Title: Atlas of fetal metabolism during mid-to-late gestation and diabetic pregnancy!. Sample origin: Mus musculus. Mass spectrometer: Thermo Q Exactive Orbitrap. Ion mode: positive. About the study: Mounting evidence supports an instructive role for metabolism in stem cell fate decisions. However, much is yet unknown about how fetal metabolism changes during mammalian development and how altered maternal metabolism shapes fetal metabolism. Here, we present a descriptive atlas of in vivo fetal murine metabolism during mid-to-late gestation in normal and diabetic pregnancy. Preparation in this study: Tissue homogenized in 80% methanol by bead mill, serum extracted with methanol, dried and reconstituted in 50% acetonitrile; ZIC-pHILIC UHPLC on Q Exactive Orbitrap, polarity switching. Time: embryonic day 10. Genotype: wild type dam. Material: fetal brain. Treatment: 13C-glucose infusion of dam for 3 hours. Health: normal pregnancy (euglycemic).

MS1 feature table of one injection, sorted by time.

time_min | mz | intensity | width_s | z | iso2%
17.41 | 248.170 | 4.2e3 | 89 | - | -
17.47 | 212.011 | 3.1e4 | 46 | - | -
17.47 | 118.050 | 6.4e3 | 322 | - | -
17.47 | 390.827 | 6.2e3 | 47 | - | -
17.47 | 118.082 | 3.8e3 | 129 | - | -
17.53 | 171.138 | 8.9e3 | 35 | - | -
17.53 | 118.100 | 6.0e3 | 61 | - | -
17.59 | 750.671 | 7.2e3 | 21 | - | -
17.65 | 728.689 | 1.4e4 | 25 | - | -
17.65 | 630.731 | 7.5e3 | 18 | - | -
17.65 | 528.739 | 5.0e3 | 25 | - | -
17.65 | 203.223 | 4.6e3 | 89 | - | -
17.65 | 239.148 | 4.2e3 | 36 | - | -
17.71 | 298.813 | 7.1e4 | 25 | - | -
17.71 | 360.813 | 4.8e4 | 25 | - | -
17.71 | 606.751 | 3.0e4 | 29 | - | -
17.71 | 300.811 | 2.2e4 | 25 | - | -
17.71 | 460.769 | 2.1e4 | 25 | - | -
17.71 | 622.725 | 2.0e4 | 18 | - | -
17.71 | 422.813 | 1.8e4 | 25 | - | -
17.71 | 644.707 | 1.7e4 | 22 | - | -
17.71 | 522.770 | 1.5e4 | 25 | - | -
17.71 | 362.811 | 1.4e4 | 25 | - | -
17.71 | 278.829 | 1.3e4 | 21 | - | -
17.71 | 398.770 | 1.3e4 | 22 | - | -
17.71 | 608.749 | 1.1e4 | 22 | - | -
17.71 | 660.680 | 9.6e3 | 18 | - | -
17.71 | 462.767 | 9.3e3 | 18 | - | -
17.71 | 354.779 | 8.7e3 | 18 | - | -
17.71 | 744.663 | 8.6e3 | 18 | - | -
17.71 | 624.724 | 8.3e3 | 18 | - | -
17.71 | 646.705 | 7.7e3 | 14 | - | -
17.71 | 560.725 | 7.6e3 | 14 | - | -
17.71 | 706.707 | 7.6e3 | 14 | - | -
17.71 | 384.793 | 7.5e3 | 22 | - | -
17.71 | 180.871 | 7.4e3 | 18 | - | -
17.71 | 420.751 | 7.1e3 | 18 | - | -
17.71 | 482.752 | 6.5e3 | 14 | - | -
17.71 | 304.862 | 5.8e3 | 32 | - | -
17.71 | 524.767 | 5.7e3 | 15 | - | -
